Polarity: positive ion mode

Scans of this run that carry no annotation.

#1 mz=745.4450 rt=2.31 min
70.0679   39
84.0482   24
86.1012   16
102.0629   10
115.0902   100
124.1166   10
136.0809   39
169.1385   12
181.1087   12
183.1540   15
226.1254   53
227.1262   9
231.1049   16
232.1076   21
240.1277   10
247.1139   13
249.1700   18
346.2207   8
374.2048   8
382.3038   17
389.1890   14
412.2351   16
489.2394   9
621.3248   7
641.4038   8
642.4559   8
659.4561   8
675.4581   9

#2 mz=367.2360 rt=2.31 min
77.0423   24
79.0578   35
91.0574   100
103.0593   25
105.0739   66
115.0579   40
117.0735   43
119.0895   19
128.0667   47
129.0741   84
131.0889   56
141.0738   58
142.0811   20
143.0901   43
145.1059   25
153.0751   29
154.0800   20
155.0901   60
157.1056   26
165.0756   28
166.0795   22
167.0907   47
168.0971   20
169.1061   27
178.0835   19
181.1063   29
183.1231   21
195.1219   24

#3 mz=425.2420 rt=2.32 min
117.0714   1
149.0625   3
163.0383   2
163.0748   2
217.1272   2
231.1461   1
243.1106   1
245.1200   5
246.1289   2
259.1008   41
259.1385   3
260.1044   4
282.1634   1
305.9826   2
313.1843   4
314.2012   1
363.2396   3
389.2115   2
407.2291   7
408.2187   2
408.2411   1
409.2495   1
425.2381   100

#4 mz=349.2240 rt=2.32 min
91.0584   26
93.0744   19
105.0739   30
115.0582   27
117.0725   41
128.0670   50
129.0729   60
131.0914   15
141.0749   51
142.0838   14
143.0905   29
152.0663   26
153.0731   42
154.0813   30
155.0903   100
165.0762   20
166.0831   34
167.0887   55
168.0999   25
169.1054   38
179.0906   40
180.0958   23
181.1054   58
182.1145   14
193.1063   26
195.1224   27
207.1213   27
209.1394   33

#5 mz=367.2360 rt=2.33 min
77.0430   25
79.0583   21
91.0573   99
93.0730   35
95.0900   31
103.0571   22
105.0737   96
115.0588   46
117.0752   50
119.0896   25
128.0667   67
129.0737   100
131.0900   67
141.0749   65
142.0806   28
143.0904   66
145.1052   53
153.0760   55
154.0842   30
155.0900   55
156.0966   21
165.0754   25
166.0834   22
167.0900   52
179.0912   30
181.1069   30
183.1218   22
324.3315   32

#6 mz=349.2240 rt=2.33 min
79.0608   32
91.0581   41
105.0739   44
115.0577   45
117.0741   28
127.0571   23
128.0678   40
129.0756   80
131.0905   37
141.0739   100
142.0810   38
143.0921   50
153.0734   32
155.0900   68
156.0939   20
157.1034   20
165.0754   65
167.0885   66
168.0937   41
169.1062   60
178.0795   43
179.0903   47
180.0987   20
181.1059   77
182.1101   33
183.1234   27
193.1012   25
207.1233   37

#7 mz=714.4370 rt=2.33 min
70.0643   11
70.0722   24
84.0478   41
86.0999   34
102.0595   52
115.0908   84
197.1374   25
198.1288   14
201.1366   18
209.0971   16
226.1254   100
227.1267   11
230.0844   14
233.1321   14
249.1662   25
279.1607   17
283.2133   17
304.9028   17
339.2172   20
365.2211   20
373.2306   12
390.1935   11
553.3293   16
579.2775   15
579.3392   11
661.4261   11
675.4750   13
694.4111   13

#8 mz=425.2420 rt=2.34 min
145.0700   3
148.0504   2
149.0621   6
153.0774   3
178.1001   2
188.0774   1
197.0974   1
201.0933   1
205.0798   2
213.0989   3
217.1165   1
231.1025   2
241.0918   2
242.0913   1
245.1180   7
245.2698   1
246.1405   2
259.0991   28
259.1345   2
259.1469   1
260.1061   6
283.8074   3
313.1832   2
363.2213   1
363.2327   1
407.2195   3
416.0961   1
425.2379   100

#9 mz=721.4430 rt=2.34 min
70.0682   28
84.0477   43
86.1007   44
101.0741   8
102.0580   33
115.0898   100
124.1169   10
136.0812   9
169.1363   23
181.1019   11
196.1501   10
197.1364   28
198.1290   17
201.1259   8
203.1058   14
224.1404   8
226.1251   95
227.1296   15
231.1022   12
249.1663   21
254.2595   23
255.2605   9
260.1483   9
265.1224   8
278.1537   12
339.2097   15
457.2492   8
570.3456   12

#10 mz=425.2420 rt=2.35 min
84.0821   3
93.0763   5
120.0894   3
133.1087   3
134.0410   4
136.0674   3
149.0646   4
159.0739   2
163.0428   2
163.0766   4
170.1063   2
177.0876   5
189.0926   3
213.0960   6
219.1150   2
227.1304   2
231.1414   3
246.1330   4
257.1358   2
259.1031   42
259.1377   6
260.1023   5
311.7915   4
363.2226   3
389.2195   8
407.2318   21
409.2172   5
425.2402   100

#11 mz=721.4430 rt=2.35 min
70.0691   36
84.0483   34
86.1006   20
102.0584   40
115.0913   94
124.1185   10
136.0813   16
138.0972   6
169.1372   10
196.1505   13
198.1296   24
203.1085   12
208.1121   7
214.1592   12
224.1439   7
226.1240   100
227.1254   12
231.1014   21
249.1656   6
254.2531   13
260.1465   11
309.1633   6
339.2106   8
340.2121   10
356.2738   7
413.2166   7
570.3353   8
661.4280   9

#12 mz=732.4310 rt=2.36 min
70.0672   28
72.0841   6
84.0490   60
86.0990   20
97.0792   6
102.0593   83
103.0585   7
115.0910   100
136.0783   8
197.1330   5
209.0985   7
226.1273   25
237.2292   13
254.2552   16
302.1938   5
309.1588   7
333.1925   5
365.1934   6
432.2218   6
432.2627   9
446.2824   20
495.7651   6
545.3499   37
674.4021   6
708.4143   15
709.4332   7

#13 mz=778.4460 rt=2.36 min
70.0695   32
84.0480   55
86.1023   12
91.0586   11
102.0592   58
115.0897   100
136.0810   52
137.0883   7
140.1109   8
185.1368   12
208.1168   11
226.1221   23
227.1206   13
282.2842   8
296.2975   19
458.2149   7
482.2465   15
502.2469   8
541.3033   7
557.2814   14
562.3974   22
589.7758   8
595.3457   10
643.3334   9
758.3970   8
759.3705   8

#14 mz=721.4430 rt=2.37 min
70.0692   30
72.0854   6
84.0486   22
86.1001   21
102.0588   36
115.0903   100
124.1165   8
169.1419   17
196.1493   6
197.1330   16
198.1304   22
203.1086   9
226.1260   86
227.1261   10
231.1076   10
237.2301   9
249.1631   10
254.2564   11
260.1472   10
265.1249   7
330.1740   7
339.2046   16
362.2529   7
473.2878   12
485.5864   10
570.3448   12
597.3517   9
661.4149   6

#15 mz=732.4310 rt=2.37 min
70.0694   20
71.0543   6
84.0494   64
86.0402   6
86.1007   29
102.0587   90
103.0595   7
115.0910   100
116.0929   8
181.1027   8
198.1283   7
208.1152   7
226.1269   25
237.2245   9
250.1189   6
254.2559   17
319.1809   10
338.2711   9
432.2732   18
446.2842   12
520.3599   7
532.2841   7
545.3575   25
546.3568   10
584.2906   7
708.4168   15
709.4137   8
712.3491   6

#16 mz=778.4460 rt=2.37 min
70.0692   21
84.0487   66
91.0557   9
95.0842   9
102.0599   82
115.0903   100
116.0748   14
116.0966   24
119.0504   11
136.0808   35
140.1107   7
226.1208   27
232.1128   8
246.1297   6
282.2834   14
296.3025   17
426.3252   7
482.2445   18
483.2443   13
499.7401   7
523.2584   8
543.2836   7
543.7766   8
557.2724   14
595.3370   25
629.3118   9
750.3447   7
758.3832   8

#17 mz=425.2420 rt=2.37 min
81.0751   8
99.0526   5
121.0669   11
152.0371   8
165.1463   6
169.1016   5
173.1012   6
182.0523   6
202.0990   5
213.1006   5
217.1087   5
239.1111   24
246.1295   14
256.7378   5
259.1001   41
260.1022   5
260.8554   6
263.1025   5
313.1846   12
314.1922   6
314.3588   7
325.0998   8
330.8105   7
348.8184   6
363.2077   5
408.2409   5
410.3381   6
425.2444   100

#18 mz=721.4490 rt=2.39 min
70.0694   24
84.0484   27
86.1006   28
102.0605   41
115.0908   100
116.0936   6
129.0696   6
136.0804   7
169.1362   9
196.1490   8
197.1374   16
198.1305   16
199.1889   10
226.1237   78
227.1203   7
231.1050   10
249.1661   8
254.2600   15
260.1455   6
265.1201   6
278.1618   7
294.1903   9
339.2092   10
376.1738   7
570.3334   13
571.3380   8
661.4344   10
662.4360   6

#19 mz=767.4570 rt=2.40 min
70.0683   28
84.0494   32
86.1002   16
91.0569   11
102.0589   44
115.0908   100
119.0508   8
136.0801   81
137.0836   11
153.1077   8
169.1362   11
198.1290   28
202.0902   8
203.1033   9
226.1251   77
231.1055   16
243.1227   9
244.1380   13
246.1309   8
247.1171   24
249.1695   27
278.1595   12
296.2994   10
412.2305   9
523.2725   8
607.3141   8
620.3185   20
703.4866   9

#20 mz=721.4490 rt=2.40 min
70.0678   31
84.0483   32
86.1007   23
102.0593   35
115.0910   100
136.0845   12
152.1138   6
169.1397   18
197.1350   10
198.1304   22
199.1887   8
203.1048   7
211.1135   6
214.1612   11
226.1260   76
227.1239   8
231.1024   11
242.1585   8
243.1169   6
249.1661   8
254.2531   17
265.1231   7
339.2149   14
356.2850   9
376.1740   7
473.2913   11
570.3409   9
607.3237   6

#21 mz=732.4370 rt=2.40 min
70.0697   12
84.0481   59
85.0338   9
85.0532   7
86.1004   11
92.0622   7
101.0770   10
102.0590   100
115.0912   75
129.0661   7
137.9594   12
149.1310   7
226.1250   28
237.2262   9
254.2578   20
319.1806   10
347.1682   8
432.2633   22
433.2586   9
460.2699   7
488.2636   7
511.2739   7
520.3408   12
545.3701   12
709.4049   7
713.3443   6

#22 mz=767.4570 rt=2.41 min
70.0688   48
84.0477   31
86.0992   19
91.0597   12
101.0742   13
102.0586   48
115.0909   100
116.0775   14
129.0698   9
136.0806   67
137.0826   12
169.1392   11
181.1010   12
198.1294   19
201.1282   14
203.1090   18
226.1260   87
227.1302   10
246.1296   12
247.1134   17
249.1657   39
296.3022   15
389.1936   14
398.3313   9
523.2679   14
620.3254   24
652.3148   10
722.3893   9

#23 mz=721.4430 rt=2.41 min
70.0697   40
84.0489   34
86.1005   27
101.0724   7
102.0583   52
115.0904   72
124.1168   12
129.0691   7
136.0809   23
169.1397   11
181.1013   14
196.1472   16
197.1322   8
198.1288   17
199.1858   18
203.1109   14
214.1595   8
226.1245   100
231.1002   11
249.1673   11
254.2546   14
276.1774   9
278.1599   10
330.1741   7
339.2112   10
542.3483   9
570.3344   9
587.3581   14

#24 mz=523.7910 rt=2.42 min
84.0467   28
85.0324   14
87.0606   14
91.0574   30
95.0890   15
97.1061   10
98.0632   10
107.0589   12
111.0597   14
119.0496   15
135.0484   12
135.1225   14
136.0806   100
137.0837   10
154.0612   18
157.0616   13
161.0950   11
171.0877   22
172.0830   9
188.0785   28
199.0667   10
212.2449   11
226.2602   82
227.2609   15
228.1081   10
261.0949   16
299.1653   13
334.2941   14

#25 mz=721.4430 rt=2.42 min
70.0683   27
84.0477   37
86.1002   26
102.0583   35
115.0921   100
124.1145   8
129.0718   9
136.0790   11
169.1390   19
196.1520   10
197.1342   14
198.1294   18
208.1139   9
213.0905   11
226.1264   95
227.1322   12
231.1056   21
237.2277   10
243.1257   9
249.1648   10
254.2579   34
294.1902   7
339.2095   17
473.2930   8
570.3470   12
617.4379   7
643.4081   7
661.4234   13

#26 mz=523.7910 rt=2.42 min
69.0718   13
70.0690   12
91.0577   31
95.0644   15
97.1051   16
99.1081   16
107.0536   13
119.0546   12
136.0797   100
137.0885   15
138.0868   13
139.0517   13
143.0899   15
147.0489   15
153.0690   16
154.0576   14
157.0644   15
171.0822   31
179.0468   13
185.0624   12
212.2423   16
216.0740   14
226.2584   100
227.2614   20
233.0973   16
261.0952   16
268.2728   16
286.1045   16

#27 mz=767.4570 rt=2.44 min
70.0677   46
84.0476   38
86.1005   12
101.0739   8
102.0597   30
115.0906   100
136.0799   71
144.0726   7
169.1384   11
186.0980   7
198.1295   11
203.1061   16
226.1241   73
229.1256   7
231.1055   13
246.1300   7
247.1103   8
249.1680   20
282.2820   15
296.3002   13
355.1723   8
371.1820   9
389.1832   21
412.2324   11
523.2598   7
620.3209   11
621.3217   8
703.4689   11

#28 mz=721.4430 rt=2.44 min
70.0684   31
84.0480   46
86.1005   28
101.0735   11
102.0592   43
115.0905   98
136.0780   11
169.1352   15
181.1017   6
196.1497   9
197.1337   15
198.1286   21
203.1074   10
208.1120   6
226.1244   100
231.1064   17
243.1211   6
249.1671   16
254.2530   18
260.1453   10
278.1532   8
304.1723   6
339.2116   20
360.2027   6
362.2486   10
570.3352   20
625.3993   7
661.4210   6

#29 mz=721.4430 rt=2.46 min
70.0690   33
72.0837   7
84.0481   39
86.1006   26
101.0745   8
102.0587   43
115.0910   99
136.0788   14
167.1219   7
169.1396   18
181.1005   7
183.1184   7
196.1482   9
197.1358   12
198.1307   16
203.1064   14
226.1260   100
227.1277   10
231.1033   8
237.2323   8
249.1655   13
254.2544   21
260.1466   6
330.1787   8
339.2102   15
570.3354   16
571.3434   7
661.4219   9

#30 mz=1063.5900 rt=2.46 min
136.0812   48
226.2600   100
227.2598   17
261.0954   12
278.1201   26
282.2889   17
286.2835   11
320.1329   12
327.3113   25
351.3137   13
369.3184   19
382.3188   30
392.1615   11
420.3371   12
438.3424   19
449.1744   13
483.3653   18
500.2057   11
535.3723   17
636.4031   13
993.5016   12
1010.5328   16
1011.5287   17
1027.5623   13
1028.5399   21
1029.5647   12
1045.5708   12
1046.5509   16

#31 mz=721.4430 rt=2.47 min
70.0696   34
72.0844   9
84.0488   40
86.0999   26
101.0747   8
102.0589   46
115.0906   100
116.0909   10
136.0773   7
169.1419   12
196.1516   6
198.1331   27
201.1336   8
203.1090   6
209.0953   11
214.1613   8
226.1249   85
231.1036   16
237.2284   8
243.1538   6
249.1680   10
254.2543   20
294.1905   12
339.2075   22
362.2565   12
384.2887   6
570.3427   15
661.4234   8

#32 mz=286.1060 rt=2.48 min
91.0569   6
106.0863   3
113.0389   3
140.0526   17
141.0704   3
167.0673   6
168.0688   3
204.0861   2
214.0721   8
214.9357   3
216.0932   3
218.0893   3
232.1016   3
240.0763   12
241.0836   35
242.0907   16
243.0964   9
244.0887   2
244.1036   3
256.0979   3
257.1024   18
266.0808   4
267.0865   46
268.0926   74
269.0986   13
270.0980   4
270.2828   4
286.1051   100

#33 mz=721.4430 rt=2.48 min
70.0684   20
84.0480   32
86.0984   28
102.0588   26
115.0913   98
116.0743   11
129.0691   11
136.0820   11
169.1367   13
183.1202   8
196.1514   10
197.1353   11
198.1294   20
203.1095   18
226.1244   100
227.1287   10
231.1044   14
237.2246   13
243.1215   10
254.2604   12
260.1427   12
276.1765   9
339.2122   15
473.2805   12
474.2906   10
570.3384   13
581.4279   8
661.4280   13

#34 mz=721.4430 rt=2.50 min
70.0681   24
84.0483   38
86.0998   40
101.0762   11
102.0588   27
115.0912   100
136.0828   11
196.1532   14
197.1355   12
198.1303   19
203.1059   20
208.1146   11
214.1616   9
226.1240   55
227.1348   13
231.1084   18
249.1634   9
250.1267   8
254.2528   19
266.1477   18
294.1932   12
316.2120   8
333.2046   7
339.2123   19
356.3021   10
473.2716   9
581.3568   12
699.3596   7

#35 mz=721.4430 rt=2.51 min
70.0681   35
84.0472   19
86.0983   16
101.0746   10
102.0587   31
115.0913   100
124.1135   9
126.0920   18
136.0792   23
169.1424   11
197.1346   11
198.1305   33
199.1877   9
213.1010   12
224.1464   15
226.1247   75
227.1165   8
227.1348   13
231.1044   24
253.2297   14
278.1587   27
324.2691   12
339.2184   17
356.2738   9
361.1940   10
452.2930   10
489.2646   9
675.4291   11

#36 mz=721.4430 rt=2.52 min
70.0681   44
84.0477   53
86.0872   13
86.0996   51
102.0583   61
115.0908   100
136.0782   12
191.0817   11
196.1532   12
197.1300   20
203.1045   15
209.1136   11
214.1627   15
226.1242   84
227.1283   15
231.1041   14
233.1164   14
234.1258   15
254.2546   12
268.2743   19
339.2115   21
409.1738   11
473.2899   14
546.8560   13
557.3171   13
580.3081   16
644.3911   12
658.3909   12

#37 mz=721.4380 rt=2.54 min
70.0695   23
84.0485   29
86.1002   48
95.0932   8
102.0593   48
115.0904   100
155.1273   8
197.1333   19
198.1349   26
198.1968   10
219.1255   9
226.1256   78
227.1292   14
231.1091   20
233.1385   9
245.1334   9
254.2600   13
260.1419   12
268.1315   12
268.2743   18
294.1952   9
339.2161   16
346.2272   10
347.2127   11
398.2936   12
479.2256   9
570.3414   22
571.3699   10

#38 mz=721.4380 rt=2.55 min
70.0695   28
84.0487   29
86.1017   50
102.0605   66
110.0988   11
115.0890   92
116.0944   17
137.0868   10
196.1507   11
198.1310   23
203.1076   15
226.1263   100
227.1333   12
231.1019   23
236.0981   16
268.2709   17
306.1524   13
316.1510   13
327.1514   10
339.2139   22
362.2470   11
398.3024   14
566.3283   10
570.3466   22
571.3418   10
657.4326   14
675.4609   15
719.3381   12

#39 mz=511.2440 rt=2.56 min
91.0577   5
95.0880   2
107.0539   2
117.0786   4
118.0793   2
129.0751   3
155.0887   3
217.1260   4
241.0917   4
363.1994   11
374.0562   3
388.0691   4
407.2295   100
408.2342   20

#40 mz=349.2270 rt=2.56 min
91.0574   40
105.0745   29
115.0599   26
128.0675   35
129.0737   100
131.0902   33
141.0762   84
142.0817   30
143.0912   32
153.0759   44
154.0799   29
155.0912   70
157.1037   28
165.0744   47
166.0843   36
167.0899   94
168.1006   39
169.1057   53
179.0917   46
180.0971   26
181.1064   61
191.0818   31
192.0942   26
193.1082   29
195.1213   46
205.1042   28
209.1400   40
223.1538   30

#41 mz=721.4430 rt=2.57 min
70.0025   7
70.0671   14
84.0489   35
86.1011   57
102.0582   33
110.0996   19
115.0907   100
136.0762   14
196.1464   8
197.1341   8
198.1287   21
199.1807   10
226.1239   73
227.1297   14
231.1035   12
237.1314   8
249.1636   11
254.2634   8
260.1459   14
268.2675   13
278.1576   13
316.1533   12
341.1950   9
394.1652   15
396.1781   9
412.6592   8
525.3085   10
570.3421   10

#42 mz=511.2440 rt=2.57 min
91.0586   4
105.0736   3
117.0750   4
129.0753   3
143.0914   2
181.1053   2
217.1255   4
241.0917   3
363.2037   13
364.2012   4
388.0626   4
407.2296   100
408.2331   24

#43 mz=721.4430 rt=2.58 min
70.0689   34
84.0491   30
86.1003   28
102.0582   18
115.0902   100
136.0751   12
153.1046   7
165.1115   10
181.1013   9
196.1493   11
197.1350   12
199.1907   10
203.1059   11
214.1657   9
226.1253   57
227.1355   8
230.1172   9
249.1627   8
251.2427   10
252.1378   9
268.2729   17
276.1812   9
278.1577   16
339.2112   16
370.3055   7
474.2809   7
676.4316   8
713.3931   10

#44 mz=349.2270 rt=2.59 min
91.0590   65
105.0727   30
115.0571   34
117.0747   29
128.0668   85
129.0739   100
141.0740   98
142.0830   45
143.0902   36
153.0743   97
154.0828   52
155.0906   91
156.0941   29
165.0741   80
166.0817   36
167.0900   100
168.0962   41
169.1044   69
178.0810   33
179.0896   32
181.1053   76
183.1220   41
191.0905   24
193.1053   40
195.1225   55
207.1241   45
209.1361   37
223.1555   27

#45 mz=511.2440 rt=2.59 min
91.0577   5
93.0765   2
105.0743   2
117.0751   2
129.0750   2
131.0912   2
145.1059   2
181.1035   3
213.0968   3
217.1262   5
241.0886   2
363.2031   12
364.2057   3
407.2292   100
408.2331   26
409.2360   2

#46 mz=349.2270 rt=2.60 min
91.0584   50
105.0734   31
115.0590   27
117.0730   22
128.0663   45
129.0744   44
131.0899   20
141.0730   66
142.0802   32
143.0900   43
152.0663   20
153.0757   31
154.0823   30
155.0907   60
165.0755   48
166.0807   23
167.0906   100
168.0979   22
169.1054   53
178.0814   20
179.0899   29
180.0961   30
181.1071   67
193.1079   27
195.1233   20
205.1096   20
207.1221   24
209.1368   44

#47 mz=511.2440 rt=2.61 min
91.0584   4
105.0754   2
117.0739   2
129.0765   3
213.0925   3
217.1238   4
241.0905   4
363.2006   13
407.2288   100
408.2328   24
409.2396   3

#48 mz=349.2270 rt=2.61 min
79.0581   23
91.0579   54
105.0749   36
115.0596   41
117.0754   33
128.0650   46
129.0740   100
131.0910   33
141.0759   78
143.0874   27
153.0755   46
154.0814   24
155.0892   68
157.1072   30
165.0743   61
166.0803   44
167.0913   76
168.0942   24
169.1080   45
179.0876   43
181.1066   65
182.1118   31
193.1086   33
194.1120   26
195.1190   31
196.1268   23
207.1252   32
209.1373   42

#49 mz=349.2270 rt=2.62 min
91.0573   61
105.0762   47
115.0578   41
128.0656   57
129.0741   98
131.0899   35
141.0755   41
142.0808   32
143.0900   31
153.0754   41
154.0819   36
155.0901   100
156.0930   25
165.0746   60
166.0826   50
167.0908   76
168.0954   33
169.1080   45
179.0916   38
181.1066   77
182.1140   39
183.1196   37
193.1060   35
194.1107   26
195.1233   43
196.1269   28
207.1217   47
209.1394   32

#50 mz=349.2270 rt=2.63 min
77.0421   28
79.0588   36
91.0585   40
105.0753   44
115.0597   32
127.0578   24
129.0749   96
141.0728   47
142.0816   23
143.0900   25
153.0765   32
154.0796   29
155.0897   74
157.1113   29
165.0761   51
166.0817   37
167.0893   100
168.0953   24
169.1061   39
170.1098   23
179.0893   69
181.1026   62
191.0887   30
193.1094   34
195.1227   66
219.1173   40
223.1628   27
237.1719   37

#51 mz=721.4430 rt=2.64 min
70.0673   34
84.0485   32
86.1011   37
98.0634   10
102.0590   45
115.0914   100
155.1235   10
169.1034   10
182.1270   9
196.1461   10
197.1340   9
200.1324   14
226.1242   68
237.1295   14
249.1662   23
268.2709   14
278.1603   10
294.1877   10
334.2258   9
339.2198   20
346.2230   16
352.2925   9
473.2826   11
529.3933   11
570.3364   22
570.3748   10
571.3422   12
695.0640   17
